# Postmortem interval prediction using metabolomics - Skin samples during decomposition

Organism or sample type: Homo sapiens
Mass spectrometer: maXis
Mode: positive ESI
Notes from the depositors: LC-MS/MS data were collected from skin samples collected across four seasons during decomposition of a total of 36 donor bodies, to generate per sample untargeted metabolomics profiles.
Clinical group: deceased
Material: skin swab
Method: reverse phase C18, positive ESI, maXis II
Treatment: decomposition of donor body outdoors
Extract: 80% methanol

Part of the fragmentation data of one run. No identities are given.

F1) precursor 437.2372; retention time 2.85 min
Intense [above 40% of base peak]: 173.117 / 201.113 / 219.124 | Moderate [10-40%]: 109.103 / 155.106 / 202.118 / 241.102 | Faint [below 10%]: 174.120 / 183.104 / 235.061

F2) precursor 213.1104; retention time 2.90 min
Intense [above 40% of base peak]: 213.107 | Moderate [10-40%]: 106.036 / 112.117 / 129.090 / 150.064 / 154.161 / 177.086 / 194.154 / 195.098 / 197.085

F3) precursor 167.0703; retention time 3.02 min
Intense [above 40% of base peak]: 105.035 | Moderate [10-40%]: 123.074 / 124.987 / 161.012

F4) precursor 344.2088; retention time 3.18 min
Intense [above 40% of base peak]: 163.077 / 172.133 / 344.213 | Moderate [10-40%]: 154.121 / 173.136 / 181.049 / 342.264 | Faint [below 10%]: 164.074 / 266.175 / 326.236

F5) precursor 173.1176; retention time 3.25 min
Intense [above 40% of base peak]: 173.119 | Moderate [10-40%]: 109.103 / 155.106 | Faint [below 10%]: 84.083 / 91.055 / 93.067 / 94.076 / 99.081 / 99.113 / 109.069

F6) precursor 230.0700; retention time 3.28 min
Intense [above 40% of base peak]: 105.033 / 149.061 / 150.063 / 215.022 / 230.072 | Moderate [10-40%]: 160.987 / 170.113 / 197.009 / 212.086 / 213.107

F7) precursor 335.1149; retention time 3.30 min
Intense [above 40% of base peak]: 105.033 / 230.074 / 267.050 / 285.066 | Moderate [10-40%]: 149.061 / 160.994 / 173.102 / 176.076 / 207.059 / 301.168

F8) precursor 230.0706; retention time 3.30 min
Intense [above 40% of base peak]: 105.033 / 212.107 | Moderate [10-40%]: 149.062 / 150.051 / 150.065 / 169.118 / 197.006 / 211.143 / 213.105 / 215.021

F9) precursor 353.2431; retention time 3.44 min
Intense [above 40% of base peak]: 195.104 / 235.090 / 351.157 / 351.185 / 351.214 | Moderate [10-40%]: 179.100 / 197.072 / 209.069 / 333.211 / 335.242

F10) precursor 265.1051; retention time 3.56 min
Intense [above 40% of base peak]: 265.103 | Faint [below 10%]: 157.095 / 218.125 / 219.155 / 228.185 / 229.137 / 238.151 / 247.151 / 249.144 / 249.156

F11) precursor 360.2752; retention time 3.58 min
Intense [above 40% of base peak]: 360.274 | Moderate [10-40%]: 163.076 / 172.132 / 174.146 / 184.134 / 216.156 / 246.171 / 293.213 / 342.265 / 358.263

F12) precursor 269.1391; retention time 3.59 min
Intense [above 40% of base peak]: 269.136 | Moderate [10-40%]: 169.050 / 170.056 | Faint [below 10%]: 109.101 / 137.095 / 142.085 / 161.104 / 177.071 / 211.130 / 245.043

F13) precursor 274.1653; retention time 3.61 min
Intense [above 40% of base peak]: 274.163 | Moderate [10-40%]: 98.060 / 156.070 / 174.082 / 255.168 / 256.163 | Faint [below 10%]: 160.040 / 162.036 / 237.124 / 257.177

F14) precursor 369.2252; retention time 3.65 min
Intense [above 40% of base peak]: 369.225 | Moderate [10-40%]: 367.134 / 367.202 | Faint [below 10%]: 101.063 / 175.074 / 177.096 / 183.105 / 195.098 / 352.232 / 367.264

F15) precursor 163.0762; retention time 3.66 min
Intense [above 40% of base peak]: 105.035 | Moderate [10-40%]: 105.073 / 133.102 / 135.081 / 145.101

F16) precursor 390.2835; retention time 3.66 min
Intense [above 40% of base peak]: 388.268 | Moderate [10-40%]: 104.074 / 109.104 / 175.072 / 186.145 / 276.183 / 337.163 / 370.198 / 370.227 / 370.269

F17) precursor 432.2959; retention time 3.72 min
Intense [above 40% of base peak]: 233.078 / 432.295 | Moderate [10-40%]: 146.081 / 234.084 / 246.168 / 318.196 | Faint [below 10%]: 221.114 / 311.215 / 430.276 / 430.306

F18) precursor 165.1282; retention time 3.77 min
Intense [above 40% of base peak]: 84.961 / 93.070 / 105.073 / 106.075 / 137.090 / 147.121

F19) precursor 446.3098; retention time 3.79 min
Intense [above 40% of base peak]: 160.097 / 446.309 | Moderate [10-40%]: 332.205 | Faint [below 10%]: 161.102 / 173.119 / 233.080 / 260.185 / 311.221 / 428.307 / 444.289

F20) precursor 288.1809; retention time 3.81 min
Intense [above 40% of base peak]: 288.181 | Faint [below 10%]: 120.084 / 125.102 / 158.114 / 184.143 / 228.169 / 252.159 / 253.130 / 270.207 / 271.165

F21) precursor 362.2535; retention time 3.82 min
Intense [above 40% of base peak]: 362.255 | Moderate [10-40%]: 163.077 / 172.132 / 173.116 / 226.141 / 244.156 / 311.222 / 346.237 / 360.238 / 360.271

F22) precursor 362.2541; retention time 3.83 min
Intense [above 40% of base peak]: 244.155 / 362.254 | Moderate [10-40%]: 109.101 / 115.113 / 163.078 / 172.133 / 173.117 / 196.135 / 214.139 / 360.271

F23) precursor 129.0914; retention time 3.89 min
Intense [above 40% of base peak]: 129.092 | Faint [below 10%]: 128.052

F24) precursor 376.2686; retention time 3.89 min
Intense [above 40% of base peak]: 376.271 | Moderate [10-40%]: 109.102 / 156.139 / 186.153 / 374.253 | Faint [below 10%]: 132.067 / 149.061 / 228.162 / 274.198 / 292.225

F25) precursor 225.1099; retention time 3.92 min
Intense [above 40% of base peak]: 95.049 / 109.018 / 109.034 / 111.030 / 141.082 / 193.122 / 207.124 / 208.093 / 209.151 / 225.113

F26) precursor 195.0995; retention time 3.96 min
Intense [above 40% of base peak]: 195.097 | Moderate [10-40%]: 91.056 | Faint [below 10%]: 107.086 / 123.083 / 133.104 / 136.090 / 177.136 / 179.102 / 179.133 / 193.042

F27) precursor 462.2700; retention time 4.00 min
Intense [above 40% of base peak]: 462.271 | Moderate [10-40%]: 118.052 / 174.114 / 261.111 / 460.325 | Faint [below 10%]: 100.039 / 118.033 / 293.212 / 442.282 / 442.320

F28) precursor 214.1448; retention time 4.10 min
Intense [above 40% of base peak]: 196.128 / 214.148 | Moderate [10-40%]: 111.083 / 125.099 / 133.106 / 145.095 / 153.123 / 177.124 / 195.139 / 196.024

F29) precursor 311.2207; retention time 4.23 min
Intense [above 40% of base peak]: 275.203 / 293.211 | Moderate [10-40%]: 139.107 / 189.117 / 257.191 / 276.203 / 294.183 / 294.215 / 295.225 / 309.204

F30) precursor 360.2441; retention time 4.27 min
Intense [above 40% of base peak]: 184.172 / 214.145 / 227.127 / 342.266 / 360.242 | Moderate [10-40%]: 100.039 / 163.077 / 200.129 / 209.119 / 358.290

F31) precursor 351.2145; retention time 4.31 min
Intense [above 40% of base peak]: 351.212 | Moderate [10-40%]: 349.197 | Faint [below 10%]: 195.101 / 196.095 / 239.098 / 277.191 / 291.191 / 333.211 / 335.219 / 349.238

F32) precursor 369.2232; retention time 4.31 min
Intense [above 40% of base peak]: 369.222 | Moderate [10-40%]: 181.084 / 195.100 / 209.118 / 251.126 / 367.206 | Faint [below 10%]: 167.069 / 197.082 / 211.093 / 234.119

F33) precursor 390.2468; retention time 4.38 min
Intense [above 40% of base peak]: 100.039 / 118.050 / 253.178 / 390.247 | Moderate [10-40%]: 173.115 / 182.096 / 218.140 / 277.218 / 371.286 / 388.238

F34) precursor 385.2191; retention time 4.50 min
Intense [above 40% of base peak]: 195.099 / 383.205 / 385.219 | Moderate [10-40%]: 173.112 / 193.126 / 211.092 / 277.215 / 293.213 / 365.205 / 369.219

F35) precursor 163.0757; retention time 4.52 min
Intense [above 40% of base peak]: 105.036 / 163.078 | Faint [below 10%]: 89.056 / 118.072 / 135.036 / 135.084

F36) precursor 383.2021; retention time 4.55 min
Intense [above 40% of base peak]: 381.223 | Moderate [10-40%]: 105.067 / 195.102 / 196.167 / 211.139 / 219.150 / 335.227 / 347.190 / 365.237 / 381.152

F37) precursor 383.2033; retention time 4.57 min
Intense [above 40% of base peak]: 381.198 / 381.220 / 383.204 | Moderate [10-40%]: 195.098 / 196.175 / 349.235 | Faint [below 10%]: 197.169 / 275.198 / 295.209 / 335.225

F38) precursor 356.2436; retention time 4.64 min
Intense [above 40% of base peak]: 173.117 / 194.112 / 212.124 / 225.118 / 275.128 / 277.188 / 295.227 / 296.223 / 320.229 / 354.242

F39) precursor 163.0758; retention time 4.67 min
Intense [above 40% of base peak]: 105.034 / 163.073 | Moderate [10-40%]: 91.048 / 135.118

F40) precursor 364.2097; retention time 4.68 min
Intense [above 40% of base peak]: 364.209 | Moderate [10-40%]: 195.099 / 211.093 / 249.114 | Faint [below 10%]: 176.103 / 177.084 / 248.127 / 280.237 / 305.183 / 345.249

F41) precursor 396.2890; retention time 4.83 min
Intense [above 40% of base peak]: 396.288 | Faint [below 10%]: 105.068 / 139.115 / 175.116 / 251.096 / 293.206 / 362.177 / 367.186 / 394.239 / 394.315

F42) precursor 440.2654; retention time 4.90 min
Intense [above 40% of base peak]: 148.057 / 233.078 / 293.206 / 307.184 / 422.260 / 423.285 / 438.242 / 438.320 / 440.267 | Moderate [10-40%]: 130.054

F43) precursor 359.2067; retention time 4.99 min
Intense [above 40% of base peak]: 163.075 / 189.109 / 341.195 / 359.209 | Moderate [10-40%]: 125.097 / 153.093 / 171.105 / 215.134 / 279.225 / 321.248

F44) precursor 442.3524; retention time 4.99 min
Intense [above 40% of base peak]: 442.349 | Moderate [10-40%]: 148.063 / 295.232 / 422.267 / 424.316 / 440.324 | Faint [below 10%]: 189.116 / 293.194 / 440.227 / 440.378

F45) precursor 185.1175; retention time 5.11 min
Intense [above 40% of base peak]: 185.114 | Moderate [10-40%]: 85.027 / 93.075 / 96.980 / 116.111 / 123.118 / 139.115 / 166.088 / 167.110 / 169.122

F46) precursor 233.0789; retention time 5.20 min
Intense [above 40% of base peak]: 233.082 | Faint [below 10%]: 159.105 / 177.134 / 179.107 / 197.117 / 201.075 / 214.155 / 214.240 / 215.030 / 231.088

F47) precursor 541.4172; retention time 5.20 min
Intense [above 40% of base peak]: 541.422 | Moderate [10-40%]: 195.101 | Faint [below 10%]: 130.123 / 148.061 / 277.216 / 293.215 / 295.233 / 349.196 / 539.302 / 539.362

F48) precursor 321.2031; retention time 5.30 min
Intense [above 40% of base peak]: 321.206 | Moderate [10-40%]: 305.242 | Faint [below 10%]: 168.140 / 177.077 / 184.130 / 185.090 / 192.095 / 257.159 / 303.203 / 304.195

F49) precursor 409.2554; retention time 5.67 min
Intense [above 40% of base peak]: 409.258 | Moderate [10-40%]: 253.139 / 265.136 / 279.155 / 283.152 / 293.187 / 293.206 / 295.229 / 297.164 / 407.244

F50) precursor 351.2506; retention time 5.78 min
Intense [above 40% of base peak]: 351.248 | Moderate [10-40%]: 349.244 | Faint [below 10%]: 123.009 / 124.004 / 195.093 / 223.094 / 275.202 / 277.206 / 277.228 / 349.202

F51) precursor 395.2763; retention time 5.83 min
Intense [above 40% of base peak]: 395.277 | Faint [below 10%]: 100.075 / 173.129 / 223.121 / 277.216 / 279.204 / 378.310 / 393.211 / 393.256 / 393.296

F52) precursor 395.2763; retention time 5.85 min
Intense [above 40% of base peak]: 395.278 | Moderate [10-40%]: 393.259 | Faint [below 10%]: 100.077 / 138.141 / 207.212 / 279.236 / 295.208 / 359.226 / 377.302 / 393.310

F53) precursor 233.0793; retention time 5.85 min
Intense [above 40% of base peak]: 233.080 | Faint [below 10%]: 109.106 / 115.932 / 161.991 / 174.066 / 212.027 / 230.918 / 231.148

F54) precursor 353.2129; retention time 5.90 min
Intense [above 40% of base peak]: 305.243 / 353.211 | Moderate [10-40%]: 263.238 / 306.248 / 351.246 | Faint [below 10%]: 169.123 / 195.096 / 245.232 / 337.273 / 351.183

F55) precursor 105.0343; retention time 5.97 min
Intense [above 40% of base peak]: 105.035 | Faint [below 10%]: 97.894

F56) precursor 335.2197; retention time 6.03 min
Intense [above 40% of base peak]: 335.219 | Moderate [10-40%]: 195.098 / 247.136 | Faint [below 10%]: 149.069 / 175.108 / 294.247 / 317.199 / 318.204 / 333.120 / 333.201

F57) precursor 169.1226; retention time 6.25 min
Intense [above 40% of base peak]: 81.072 / 151.114 / 169.125 | Moderate [10-40%]: 85.065 / 107.086 / 109.104 / 123.116 / 133.102 | Faint [below 10%]: 92.058 / 110.101

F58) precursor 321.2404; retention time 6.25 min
Intense [above 40% of base peak]: 321.238 | Moderate [10-40%]: 263.240 / 319.222 | Faint [below 10%]: 149.136 / 184.171 / 245.230 / 264.243 / 281.211 / 281.243 / 301.223

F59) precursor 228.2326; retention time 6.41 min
Intense [above 40% of base peak]: 228.234 | Faint [below 10%]: 99.039 / 111.074 / 122.066 / 125.100 / 135.113 / 140.121 / 159.149 / 191.161 / 200.180

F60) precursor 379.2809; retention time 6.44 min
Intense [above 40% of base peak]: 379.278 | Faint [below 10%]: 101.024 / 145.098 / 222.185 / 253.113 / 277.216 / 294.206 / 377.193 / 377.234 / 377.291

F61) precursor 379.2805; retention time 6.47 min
Intense [above 40% of base peak]: 379.277 | Moderate [10-40%]: 377.266 | Faint [below 10%]: 143.109 / 173.035 / 179.136 / 276.227 / 359.223 / 360.291 / 377.210 / 377.325

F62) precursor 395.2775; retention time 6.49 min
Intense [above 40% of base peak]: 395.277 | Moderate [10-40%]: 225.109 / 279.161 | Faint [below 10%]: 153.054 / 167.068 / 239.127 / 293.156 / 377.259 / 393.260 / 393.306

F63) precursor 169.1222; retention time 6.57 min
Intense [above 40% of base peak]: 95.086 / 108.088 / 113.059 / 121.101 / 125.101 / 151.097 | Moderate [10-40%]: 93.062 / 95.065

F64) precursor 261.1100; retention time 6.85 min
Intense [above 40% of base peak]: 261.109 | Faint [below 10%]: 99.084 / 131.070 / 167.149 / 175.107 / 185.115 / 187.152 / 205.159 / 243.189 / 259.054

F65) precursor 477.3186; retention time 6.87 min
Intense [above 40% of base peak]: 247.134 / 335.215 / 477.312 | Moderate [10-40%]: 207.109 / 317.215 / 318.210 / 319.224 / 336.232 / 461.327 / 475.245

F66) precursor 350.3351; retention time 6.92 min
Intense [above 40% of base peak]: 151.098 / 170.153 / 303.224 / 333.306 / 348.260 | Moderate [10-40%]: 133.082 / 152.102 / 196.173 / 304.243 / 334.302

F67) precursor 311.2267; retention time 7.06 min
Intense [above 40% of base peak]: 277.217 / 293.207 / 295.222 / 311.223 | Moderate [10-40%]: 125.092 / 139.110 / 163.108 / 165.085 / 275.184 / 291.209

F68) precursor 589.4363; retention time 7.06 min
Intense [above 40% of base peak]: 277.218 / 589.428 | Moderate [10-40%]: 189.109 / 295.227 | Faint [below 10%]: 277.185 / 289.181 / 293.223 / 296.218 / 475.341 / 587.343

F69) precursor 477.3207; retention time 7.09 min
Intense [above 40% of base peak]: 221.115 | Moderate [10-40%]: 123.081 / 167.070 / 249.151 / 319.202 / 320.228 / 335.211 / 337.232 / 477.320 | Faint [below 10%]: 196.102

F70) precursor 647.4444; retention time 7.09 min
Intense [above 40% of base peak]: 247.125 / 647.443 | Moderate [10-40%]: 248.132 / 251.124 / 281.130 / 319.221 / 333.196 / 337.109 / 351.217 / 645.423

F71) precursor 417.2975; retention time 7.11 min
Intense [above 40% of base peak]: 417.298 | Moderate [10-40%]: 227.130 / 304.195 | Faint [below 10%]: 191.111 / 235.204 / 245.186 / 399.331 / 415.219 / 415.302 / 415.326

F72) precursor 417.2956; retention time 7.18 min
Intense [above 40% of base peak]: 417.294 | Moderate [10-40%]: 397.312 / 399.293 | Faint [below 10%]: 93.074 / 109.106 / 111.086 / 125.128 / 157.108 / 230.125 / 275.155

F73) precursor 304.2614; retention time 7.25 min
Intense [above 40% of base peak]: 145.036 / 145.092 / 146.099 / 163.114 / 168.128 / 211.207 / 229.152 / 267.164 / 285.164 | Moderate [10-40%]: 287.110

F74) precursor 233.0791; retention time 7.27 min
Intense [above 40% of base peak]: 233.076 | Faint [below 10%]: 217.190

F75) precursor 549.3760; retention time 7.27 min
Intense [above 40% of base peak]: 547.359 / 549.372 | Moderate [10-40%]: 271.156 / 546.406 / 546.457 | Faint [below 10%]: 163.118 / 277.219 / 321.281 / 422.220 / 531.385

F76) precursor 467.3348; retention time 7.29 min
Intense [above 40% of base peak]: 173.116 / 189.109 / 277.215 / 295.229 / 298.275 / 465.316 | Moderate [10-40%]: 155.109 / 278.229 / 279.235 / 296.229

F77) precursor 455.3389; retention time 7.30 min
Intense [above 40% of base peak]: 455.345 | Moderate [10-40%]: 159.104 / 168.140 / 173.100 / 173.119 / 189.112 / 277.215 / 295.232 / 421.338 / 439.362

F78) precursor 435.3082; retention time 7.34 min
Intense [above 40% of base peak]: 435.308 | Moderate [10-40%]: 319.219 / 433.291 | Faint [below 10%]: 93.069 / 109.100 / 157.085 / 221.114 / 277.204 / 320.227 / 433.328

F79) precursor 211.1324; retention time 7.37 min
Intense [above 40% of base peak]: 105.037 / 149.061 / 193.123 | Moderate [10-40%]: 95.008 / 95.090 / 111.125 / 113.058 / 132.098 / 149.037 / 157.094

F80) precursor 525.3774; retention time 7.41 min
Intense [above 40% of base peak]: 229.143 / 337.272 / 507.375 | Moderate [10-40%]: 211.135 / 213.155 / 243.123 / 279.226 / 338.272 / 523.351 / 525.377

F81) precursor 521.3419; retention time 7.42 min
Intense [above 40% of base peak]: 97.094 / 227.128 / 279.242 / 358.238 / 373.291 / 519.354 | Moderate [10-40%]: 163.119 / 227.172 / 243.210 / 293.211

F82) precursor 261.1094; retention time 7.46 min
Intense [above 40% of base peak]: 261.111 | Faint [below 10%]: 95.086 / 101.087 / 109.067 / 187.082 / 200.124 / 227.102 / 243.104 / 244.996 / 259.121

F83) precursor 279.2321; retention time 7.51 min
Intense [above 40% of base peak]: 263.236 / 279.236 | Moderate [10-40%]: 81.068 / 95.085 / 109.104 / 111.120 / 163.145 / 165.119 / 211.137 / 261.231

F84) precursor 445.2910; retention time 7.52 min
Intense [above 40% of base peak]: 301.215 | Moderate [10-40%]: 302.219 / 443.329 | Faint [below 10%]: 167.067 / 269.148 / 301.138 / 303.194 / 303.218 / 313.271 / 427.328

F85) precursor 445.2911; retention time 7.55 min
Intense [above 40% of base peak]: 301.216 | Moderate [10-40%]: 302.221 / 443.324 / 445.293 | Faint [below 10%]: 276.178 / 293.196 / 303.229 / 315.096 / 427.319 / 429.385

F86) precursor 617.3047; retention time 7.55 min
Intense [above 40% of base peak]: 617.305 | Moderate [10-40%]: 269.136 / 315.097 / 389.178 | Faint [below 10%]: 259.039 / 337.101 / 543.240 / 561.242 / 614.410 / 615.503

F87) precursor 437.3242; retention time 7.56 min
Intense [above 40% of base peak]: 177.129 / 189.108 / 265.204 / 277.192 / 277.217 / 279.187 / 279.232 / 293.213 / 437.323 | Moderate [10-40%]: 417.300

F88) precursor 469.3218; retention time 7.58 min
Intense [above 40% of base peak]: 293.211 | Moderate [10-40%]: 95.085 / 173.121 / 188.127 / 189.118 / 211.139 / 295.227 / 451.301 | Faint [below 10%]: 191.136 / 294.222

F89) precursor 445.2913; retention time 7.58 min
Intense [above 40% of base peak]: 301.213 | Moderate [10-40%]: 188.117 / 247.244 / 302.209 / 319.217 / 389.157 / 427.354 / 443.289 / 443.320 / 445.295

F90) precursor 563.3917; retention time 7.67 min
Intense [above 40% of base peak]: 207.134 / 267.151 / 298.136 / 563.387 | Moderate [10-40%]: 165.093 / 207.096 / 249.146 / 251.122 / 266.150 / 561.398

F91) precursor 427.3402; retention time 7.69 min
Intense [above 40% of base peak]: 427.342 | Moderate [10-40%]: 109.105 / 168.135 / 232.202 / 279.243 / 283.263 / 310.280 / 412.272 / 425.264 / 425.341

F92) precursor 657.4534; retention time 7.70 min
Intense [above 40% of base peak]: 654.485 / 655.393 / 657.446 | Moderate [10-40%]: 97.099 / 189.124 / 227.127 / 311.256 / 312.228 / 314.209 / 655.434

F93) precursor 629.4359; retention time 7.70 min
Intense [above 40% of base peak]: 629.440 | Moderate [10-40%]: 319.222 / 333.202 / 335.220 / 627.422 | Faint [below 10%]: 297.238 / 318.224 / 321.237 / 336.233 / 337.244

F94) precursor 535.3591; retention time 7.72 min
Intense [above 40% of base peak]: 535.358 | Faint [below 10%]: 265.138 / 289.179 / 293.212 / 321.281 / 349.224 / 365.200 / 519.376 / 521.360 / 533.367

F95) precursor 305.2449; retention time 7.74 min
Intense [above 40% of base peak]: 165.091 / 166.109 / 177.095 / 189.117 / 225.167 / 233.190 / 243.213 / 277.234 / 289.180 / 303.269

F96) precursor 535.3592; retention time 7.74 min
Intense [above 40% of base peak]: 535.363 | Moderate [10-40%]: 533.379 | Faint [below 10%]: 123.116 / 153.098 / 251.162 / 277.211 / 321.275 / 380.287 / 517.368 / 533.281

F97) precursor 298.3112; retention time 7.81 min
Intense [above 40% of base peak]: 279.231 | Moderate [10-40%]: 109.096 / 153.101 / 155.100 / 173.119 / 181.166 / 183.137 / 233.223 / 251.238 / 279.205

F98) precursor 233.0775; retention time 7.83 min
Intense [above 40% of base peak]: 233.078 | Faint [below 10%]: 204.126

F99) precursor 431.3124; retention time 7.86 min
Intense [above 40% of base peak]: 431.312 | Faint [below 10%]: 95.090 / 111.118 / 148.059 / 225.058 / 228.133 / 254.246 / 406.354 / 412.273 / 413.385

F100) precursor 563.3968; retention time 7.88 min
Intense [above 40% of base peak]: 563.390 | Faint [below 10%]: 179.109 / 207.135 / 225.103 / 251.136 / 277.214 / 298.140 / 547.412 / 560.398 / 561.373
